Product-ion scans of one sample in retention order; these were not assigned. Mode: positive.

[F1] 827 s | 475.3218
  m/z 74.0984, intensità 211
  m/z 102.1301, intensità 185
  m/z 130.1264, intensità 837
  m/z 395.1734, intensità 729
  m/z 429.2867, intensità 2280
  m/z 475.3189, intensità 10000

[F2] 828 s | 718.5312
  m/z 355.2982, intensità 367
  m/z 384.3268, intensità 3831
  m/z 401.3526, intensità 3142
  m/z 665.5967, intensità 10000
  m/z 683.6071, intensità 2345
  m/z 701.6195, intensità 4763

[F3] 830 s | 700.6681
  m/z 131.0854, intensità 201
  m/z 355.2981, intensità 454
  m/z 367.2984, intensità 287
  m/z 384.3252, intensità 4270
  m/z 386.3451, intensità 322
  m/z 401.3531, intensità 3037
  m/z 664.5728, intensità 232
  m/z 664.5942, intensità 236
  m/z 665.5949, intensità 10000
  m/z 682.6093, intensità 364
  m/z 683.6068, intensità 2422

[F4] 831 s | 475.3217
  m/z 71.0847, intensità 152
  m/z 121.0643, intensità 595
  m/z 149.0250, intensità 220
  m/z 195.0290, intensità 1512
  m/z 429.2902, intensità 1869
  m/z 475.3268, intensità 10000

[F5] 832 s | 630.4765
  m/z 45.0410, intensità 1478
  m/z 89.0613, intensità 4830
  m/z 117.0911, intensità 397
  m/z 133.0852, intensità 8256
  m/z 181.0866, intensità 1976
  m/z 571.3957, intensità 2633
  m/z 613.4407, intensità 10000
  m/z 613.4772, intensità 2728

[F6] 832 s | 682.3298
  m/z 100.1134, intensità 434
  m/z 364.3602, intensità 623
  m/z 365.3558, intensità 316
  m/z 381.3830, intensità 1893
  m/z 382.3863, intensità 2213
  m/z 619.6285, intensità 214
  m/z 645.6270, intensità 502
  m/z 646.6307, intensità 10000
  m/z 664.6386, intensità 2424
  m/z 682.3342, intensità 247

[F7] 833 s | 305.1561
  m/z 91.0563, intensità 2056
  m/z 92.0582, intensità 1064
  m/z 212.2431, intensità 763
  m/z 213.2407, intensità 956
  m/z 213.2526, intensità 191
  m/z 305.1572, intensità 10000

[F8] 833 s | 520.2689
  m/z 45.0401, intensità 294
  m/z 46.0676, intensità 3555
  m/z 46.0739, intensità 3108
  m/z 520.2650, intensità 10000

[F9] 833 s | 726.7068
  m/z 100.1119, intensità 437
  m/z 364.3529, intensità 748
  m/z 381.3789, intensità 2800
  m/z 645.6252, intensità 8594
  m/z 645.6856, intensità 422
  m/z 646.6238, intensità 536
  m/z 649.6389, intensità 230
  m/z 663.5946, intensità 233
  m/z 663.6318, intensità 1082
  m/z 663.6561, intensità 1545
  m/z 667.6218, intensità 350
  m/z 667.6924, intensità 589
  m/z 681.6468, intensità 10000

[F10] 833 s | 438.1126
  m/z 91.0551, intensità 3545
  m/z 105.0684, intensità 1045
  m/z 107.0500, intensità 1885
  m/z 107.9657, intensità 2119
  m/z 121.0589, intensità 322
  m/z 121.0672, intensità 724
  m/z 133.0650, intensità 4451
  m/z 145.0637, intensità 528
  m/z 163.0779, intensità 2423
  m/z 181.0836, intensità 984
  m/z 197.0948, intensità 410
  m/z 221.1110, intensità 652
  m/z 239.1509, intensità 226
  m/z 253.1220, intensità 1163
  m/z 353.1334, intensità 10000

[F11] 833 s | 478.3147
  m/z 46.0733, intensità 4317
  m/z 80.9529, intensità 2081
  m/z 100.1144, intensità 2314
  m/z 105.0668, intensità 2370
  m/z 133.0649, intensità 10000
  m/z 145.0637, intensità 1393
  m/z 147.0849, intensità 4207
  m/z 149.0605, intensità 2824
  m/z 433.2611, intensità 7221

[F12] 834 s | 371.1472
  m/z 73.0473, intensità 2966
  m/z 89.0583, intensità 3527
  m/z 101.0616, intensità 4026
  m/z 147.0609, intensità 1943
  m/z 195.0335, intensità 1118
  m/z 248.9953, intensità 1685
  m/z 250.9671, intensità 3384
  m/z 267.0044, intensità 10000
  m/z 355.0493, intensità 1006

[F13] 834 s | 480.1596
  m/z 281.0510, intensità 204
  m/z 335.1294, intensità 892
  m/z 395.1823, intensità 10000
  m/z 421.2115, intensità 1000

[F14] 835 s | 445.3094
  m/z 73.0285, intensità 105
  m/z 89.0597, intensità 77
  m/z 233.1162, intensità 125
  m/z 445.3096, intensità 10000

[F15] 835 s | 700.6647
  m/z 105.0698, intensità 224
  m/z 131.0896, intensità 219
  m/z 337.2953, intensità 225
  m/z 353.2814, intensità 384
  m/z 355.3015, intensità 385
  m/z 367.2946, intensità 366
  m/z 384.3277, intensità 4060
  m/z 385.3406, intensità 415
  m/z 386.3499, intensità 228
  m/z 400.3161, intensità 204
  m/z 401.3504, intensità 3276
  m/z 403.3635, intensità 274
  m/z 641.6179, intensità 211
  m/z 664.5759, intensità 266
  m/z 665.5979, intensità 10000
  m/z 683.5996, intensità 2378

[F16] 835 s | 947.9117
  m/z 117.0728, intensità 220
  m/z 143.0861, intensità 162
  m/z 364.3566, intensità 646
  m/z 381.3660, intensità 264
  m/z 381.4000, intensità 1520
  m/z 384.3261, intensità 597
  m/z 401.3582, intensità 814
  m/z 645.6294, intensità 4985
  m/z 645.6561, intensità 344
  m/z 645.6726, intensità 172
  m/z 647.6115, intensità 345
  m/z 647.6422, intensità 5166
  m/z 647.6858, intensità 172
  m/z 663.6331, intensità 174
  m/z 663.6531, intensità 523
  m/z 929.9190, intensità 1650
  m/z 947.9159, intensità 10000

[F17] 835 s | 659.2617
  m/z 109.1058, intensità 62
  m/z 117.0713, intensità 193
  m/z 358.3059, intensità 1070
  m/z 360.3147, intensità 621
  m/z 376.3480, intensità 346
  m/z 377.3357, intensità 231
  m/z 385.3204, intensità 818
  m/z 386.3497, intensità 234
  m/z 387.3395, intensità 761
  m/z 403.3682, intensità 478
  m/z 404.3730, intensità 239
  m/z 602.2130, intensità 146
  m/z 602.2303, intensità 292
  m/z 641.5784, intensità 452
  m/z 642.6008, intensità 1357
  m/z 659.2552, intensità 10000

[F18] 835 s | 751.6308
  m/z 691.6114, intensità 1370
  m/z 751.6332, intensità 10000

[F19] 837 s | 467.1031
  m/z 80.0497, intensità 1083
  m/z 80.9510, intensità 156
  m/z 89.0617, intensità 163
  m/z 101.0628, intensità 58
  m/z 146.9110, intensità 140
  m/z 241.2248, intensità 179
  m/z 273.1522, intensità 381
  m/z 304.2543, intensità 302
  m/z 304.2695, intensità 352
  m/z 388.3587, intensità 2272
  m/z 404.2349, intensità 695
  m/z 409.1993, intensità 1399
  m/z 467.1017, intensità 10000

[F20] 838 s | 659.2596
  m/z 105.0693, intensità 186
  m/z 358.3028, intensità 86
  m/z 359.3164, intensità 903
  m/z 376.3368, intensità 352
  m/z 529.1754, intensità 313
  m/z 545.1812, intensità 795
  m/z 602.2238, intensità 668
  m/z 641.5702, intensità 345
  m/z 641.6040, intensità 460
  m/z 642.6069, intensità 345
  m/z 659.2595, intensità 10000

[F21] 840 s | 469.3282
  m/z 353.1342, intensità 242
  m/z 409.1758, intensità 522
  m/z 469.3244, intensità 10000

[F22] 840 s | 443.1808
  m/z 107.9630, intensità 396
  m/z 295.1038, intensità 654
  m/z 443.1768, intensità 10000

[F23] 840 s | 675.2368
  m/z 105.0674, intensità 217
  m/z 358.3099, intensità 667
  m/z 359.3026, intensità 534
  m/z 359.3171, intensità 667
  m/z 376.3422, intensità 1093
  m/z 385.3233, intensità 829
  m/z 640.5770, intensità 4885
  m/z 657.5915, intensità 722
  m/z 658.6006, intensità 542
  m/z 675.2285, intensità 10000

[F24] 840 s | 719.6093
  m/z 384.3320, intensità 1071
  m/z 385.3292, intensità 2158
  m/z 401.3511, intensità 919
  m/z 401.3675, intensità 297
  m/z 402.3589, intensità 1566
  m/z 666.5997, intensità 10000
  m/z 679.5670, intensità 379
  m/z 684.6067, intensità 1144
  m/z 684.6357, intensità 469
  m/z 702.6198, intensità 5254
  m/z 719.6085, intensità 4634

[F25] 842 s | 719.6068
  m/z 355.3046, intensità 224
  m/z 356.3065, intensità 337
  m/z 384.3249, intensità 1853
  m/z 385.3299, intensità 2551
  m/z 401.3528, intensità 1210
  m/z 402.3562, intensità 1984
  m/z 666.5995, intensità 10000
  m/z 684.6053, intensità 2225
  m/z 702.6187, intensità 5034
  m/z 719.6051, intensità 6650

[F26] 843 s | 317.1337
  m/z 317.1252, intensità 10000
  m/z 317.1699, intensità 2094
  m/z 317.1962, intensità 5024

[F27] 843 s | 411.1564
  m/z 80.0516, intensità 380
  m/z 89.0596, intensità 135
  m/z 217.0187, intensità 518
  m/z 290.2410, intensità 361
  m/z 353.1292, intensità 598
  m/z 411.1540, intensità 10000

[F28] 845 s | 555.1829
  m/z 80.0506, intensità 1655
  m/z 81.0547, intensità 598
  m/z 107.0499, intensità 294
  m/z 135.0689, intensità 331
  m/z 163.0768, intensità 727
  m/z 164.9171, intensità 244
  m/z 303.1183, intensità 660
  m/z 371.1084, intensità 365
  m/z 372.0981, intensità 549
  m/z 497.1950, intensità 1375
  m/z 555.1805, intensità 10000

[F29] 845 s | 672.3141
  m/z 80.0511, intensità 329
  m/z 105.0774, intensità 1130
  m/z 107.0483, intensità 2660
  m/z 133.0659, intensità 2753
  m/z 133.0883, intensità 424
  m/z 145.0626, intensità 884
  m/z 163.0794, intensità 4219
  m/z 175.0749, intensità 486
  m/z 307.1312, intensità 644
  m/z 372.3352, intensità 2125
  m/z 386.3202, intensità 722
  m/z 672.3053, intensità 10000

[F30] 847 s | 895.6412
  m/z 116.9687, intensità 572
  m/z 134.9781, intensità 369
  m/z 195.0366, intensità 8423
  m/z 384.3303, intensità 332
  m/z 401.3495, intensità 1313
  m/z 665.5951, intensità 3982
  m/z 683.5840, intensità 663
  m/z 683.6086, intensità 221
  m/z 683.6447, intensità 443
  m/z 701.6253, intensità 5601
  m/z 739.5654, intensità 7417
  m/z 739.6039, intensità 2817
  m/z 742.5850, intensità 231
  m/z 810.4470, intensità 241
  m/z 810.4752, intensità 241
  m/z 895.6495, intensità 10000

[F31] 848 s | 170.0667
  m/z 66.0212, intensità 1157
  m/z 68.9842, intensità 10000
  m/z 86.9942, intensità 2859
  m/z 96.9893, intensità 227
  m/z 110.0094, intensità 1641
  m/z 129.0399, intensità 266

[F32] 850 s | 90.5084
  m/z 40.0210, intensità 612
  m/z 41.0280, intensità 351
  m/z 42.0367, intensità 216
  m/z 43.0216, intensità 243
  m/z 49.9888, intensità 447
  m/z 56.9663, intensità 603
  m/z 57.9359, intensità 10000
  m/z 73.9291, intensità 278
  m/z 83.9377, intensità 1891
  m/z 84.9445, intensità 657

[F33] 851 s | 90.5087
  m/z 40.0206, intensità 268
  m/z 41.0293, intensità 408
  m/z 49.9914, intensità 370
  m/z 56.9656, intensità 644
  m/z 57.9361, intensità 10000
  m/z 69.9929, intensità 238
  m/z 73.9295, intensità 352
  m/z 81.9374, intensità 667
  m/z 83.9382, intensità 1688
  m/z 84.9446, intensità 406

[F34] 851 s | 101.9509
  m/z 41.0437, intensità 1179
  m/z 42.0363, intensità 585
  m/z 43.0210, intensità 1980
  m/z 43.0575, intensità 714
  m/z 55.9597, intensità 10000
  m/z 56.9392, intensità 234
  m/z 56.9678, intensità 401
  m/z 58.0694, intensità 345
  m/z 60.0463, intensità 1627
  m/z 60.9589, intensità 236
  m/z 71.9535, intensità 3838
  m/z 73.9286, intensità 621
  m/z 73.9378, intensità 616
  m/z 83.9376, intensità 207
  m/z 101.9517, intensità 2383

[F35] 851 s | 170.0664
  m/z 43.0588, intensità 288
  m/z 51.9456, intensità 253
  m/z 55.9378, intensità 394
  m/z 66.0204, intensità 1749
  m/z 67.9360, intensità 770
  m/z 68.9836, intensità 10000
  m/z 84.9389, intensità 406
  m/z 84.9604, intensità 1333
  m/z 86.9933, intensità 3589
  m/z 93.9710, intensità 341
  m/z 96.9288, intensità 779
  m/z 96.9854, intensità 693
  m/z 110.0093, intensità 1245
  m/z 128.9281, intensità 399
  m/z 128.9509, intensità 299
  m/z 129.0399, intensità 848
  m/z 140.9123, intensità 313
  m/z 140.9550, intensità 417

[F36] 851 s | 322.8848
  m/z 84.9597, intensità 10000
  m/z 96.9270, intensità 645
  m/z 101.9499, intensità 881
  m/z 112.9228, intensità 696
  m/z 130.8899, intensità 1747
  m/z 140.9162, intensità 1554
  m/z 142.9475, intensità 522
  m/z 144.9076, intensità 788
  m/z 156.8834, intensità 820
  m/z 182.8223, intensità 1180
  m/z 183.8397, intensità 1183
  m/z 190.9020, intensità 603
  m/z 217.0522, intensità 1285
  m/z 221.8783, intensità 1787
  m/z 222.8545, intensità 2932
  m/z 240.8245, intensità 1523
  m/z 240.8338, intensità 677
  m/z 240.8473, intensità 677

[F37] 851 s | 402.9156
  m/z 84.9602, intensità 2318
  m/z 140.9162, intensità 4846
  m/z 156.8931, intensità 395
  m/z 170.9258, intensità 2981
  m/z 188.9196, intensità 651
  m/z 194.8694, intensità 660
  m/z 204.8919, intensità 452
  m/z 214.9189, intensità 10000
  m/z 230.8866, intensità 1677
  m/z 231.9155, intensità 721
  m/z 232.8876, intensità 481
  m/z 269.8303, intensità 259

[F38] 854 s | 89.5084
  m/z 55.9366, intensità 2428
  m/z 61.0296, intensità 201
  m/z 68.9947, intensità 244
  m/z 71.9317, intensità 800
  m/z 72.9388, intensità 1254
  m/z 79.9455, intensità 240
  m/z 81.9390, intensità 10000
  m/z 82.9395, intensità 219

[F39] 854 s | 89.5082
  m/z 55.9373, intensità 2712
  m/z 68.9934, intensità 231
  m/z 71.9307, intensità 740
  m/z 72.9386, intensità 985
  m/z 81.9381, intensità 10000

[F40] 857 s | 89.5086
  m/z 43.0208, intensità 268
  m/z 55.9367, intensità 3379
  m/z 71.9315, intensità 505
  m/z 72.9383, intensità 816
  m/z 79.9401, intensità 207
  m/z 81.9376, intensità 10000

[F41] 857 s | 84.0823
  m/z 41.0310, intensità 530
  m/z 41.0404, intensità 696
  m/z 41.0508, intensità 223
  m/z 42.0379, intensità 10000
  m/z 43.0584, intensità 1509
  m/z 57.9374, intensità 2140
  m/z 73.9319, intensità 237
  m/z 81.9396, intensità 281

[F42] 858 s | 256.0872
  m/z 55.9364, intensità 2469
  m/z 72.9395, intensità 5063
  m/z 84.9593, intensità 2427
  m/z 88.0776, intensità 1489
  m/z 96.9250, intensità 2083
  m/z 96.9619, intensità 1301
  m/z 97.9698, intensità 1177
  m/z 102.9465, intensità 2280
  m/z 113.9630, intensità 1553
  m/z 114.9868, intensità 1702
  m/z 128.9513, intensità 4937
  m/z 130.9788, intensità 2269
  m/z 140.9163, intensità 10000
  m/z 155.0018, intensità 5908
  m/z 170.9222, intensità 2419
  m/z 172.8684, intensità 1390
  m/z 210.0844, intensità 4568
  m/z 214.9150, intensità 3293

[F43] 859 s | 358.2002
  m/z 69.0720, intensità 391
  m/z 80.0507, intensità 10000
  m/z 84.9620, intensità 704
  m/z 143.8569, intensità 564
  m/z 156.8851, intensità 884
  m/z 170.8653, intensità 461
  m/z 172.8634, intensità 1392
  m/z 172.9895, intensità 464
  m/z 184.8771, intensità 640
  m/z 200.8832, intensità 500
  m/z 228.0928, intensità 710
  m/z 258.9198, intensità 1135
  m/z 270.0969, intensità 580
  m/z 273.0378, intensità 777
  m/z 317.0922, intensità 628
  m/z 317.1111, intensità 837
  m/z 341.0850, intensità 1086
  m/z 341.1020, intensità 651

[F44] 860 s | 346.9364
  m/z 84.9606, intensità 1442
  m/z 127.8886, intensità 272
  m/z 128.8712, intensità 820
  m/z 128.8937, intensità 273
  m/z 143.8819, intensità 1732
  m/z 156.8925, intensità 3167
  m/z 172.8661, intensità 7119
  m/z 199.8047, intensità 1361
  m/z 200.8703, intensità 682
  m/z 201.8902, intensità 3591
  m/z 218.8725, intensità 1425
  m/z 230.8884, intensità 366
  m/z 246.8624, intensità 10000
  m/z 287.9177, intensità 817

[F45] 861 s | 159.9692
  m/z 55.9372, intensità 3699
  m/z 56.9446, intensità 9771
  m/z 57.9426, intensità 392
  m/z 70.9609, intensità 642
  m/z 71.9314, intensità 2686
  m/z 71.9530, intensità 216
  m/z 72.9385, intensità 5396
  m/z 96.9431, intensità 1251
  m/z 97.9701, intensità 10000
  m/z 100.9314, intensità 3816
  m/z 101.9508, intensità 2566
  m/z 113.9627, intensità 4998
  m/z 115.9818, intensità 1095

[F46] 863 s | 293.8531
  m/z 72.9391, intensità 5532
  m/z 84.9599, intensità 4673
  m/z 100.9366, intensità 4529
  m/z 113.9609, intensità 1804
  m/z 127.8935, intensità 1912
  m/z 128.8701, intensità 4158
  m/z 130.9788, intensità 9673
  m/z 131.9263, intensità 2913
  m/z 143.8654, intensità 3042
  m/z 144.8698, intensità 2035
  m/z 156.8923, intensità 2117
  m/z 162.9597, intensità 2158
  m/z 172.8604, intensità 10000
  m/z 174.0330, intensità 3716
  m/z 193.9212, intensità 1569
  m/z 193.9350, intensità 1569
  m/z 230.8927, intensità 5137
  m/z 252.8222, intensità 2688

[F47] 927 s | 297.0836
  m/z 56.9678, intensità 732
  m/z 84.9613, intensità 2384
  m/z 97.0704, intensità 319
  m/z 119.0857, intensità 706
  m/z 127.8823, intensità 1097
  m/z 140.9233, intensità 768
  m/z 149.0269, intensità 1184
  m/z 190.9939, intensità 4021
  m/z 201.8787, intensità 919
  m/z 207.0270, intensità 2791
  m/z 248.9824, intensità 4082
  m/z 248.9935, intensità 4592
  m/z 265.0202, intensità 10000
  m/z 281.0520, intensità 9487

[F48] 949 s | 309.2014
  m/z 56.9677, intensità 819
  m/z 59.0525, intensità 2502
  m/z 80.0506, intensità 1942
  m/z 84.9587, intensità 10000
  m/z 127.8871, intensità 1227
  m/z 156.9101, intensità 4078
  m/z 214.9102, intensità 3181

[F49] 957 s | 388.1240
  m/z 73.0484, intensità 1726
  m/z 83.0853, intensità 558
  m/z 101.0679, intensità 1230
  m/z 129.0555, intensità 2954
  m/z 191.8697, intensità 1696
  m/z 249.8669, intensità 1451
  m/z 250.9610, intensità 969
  m/z 250.9778, intensità 485
  m/z 263.8828, intensità 1492
  m/z 265.0289, intensità 498
  m/z 266.9962, intensità 10000
  m/z 281.0552, intensità 2566
  m/z 285.0104, intensità 517
  m/z 339.0350, intensità 563
  m/z 355.0631, intensità 5479
  m/z 355.0798, intensità 1730
  m/z 371.0908, intensità 1179
  m/z 371.1125, intensità 1179

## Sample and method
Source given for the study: unidentified soil organisms
MS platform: TripleTOF 5600
Material: soil
Method: positive mode, TripleTOF 5600
Title: Nitrogen deposition soil samples
Accession: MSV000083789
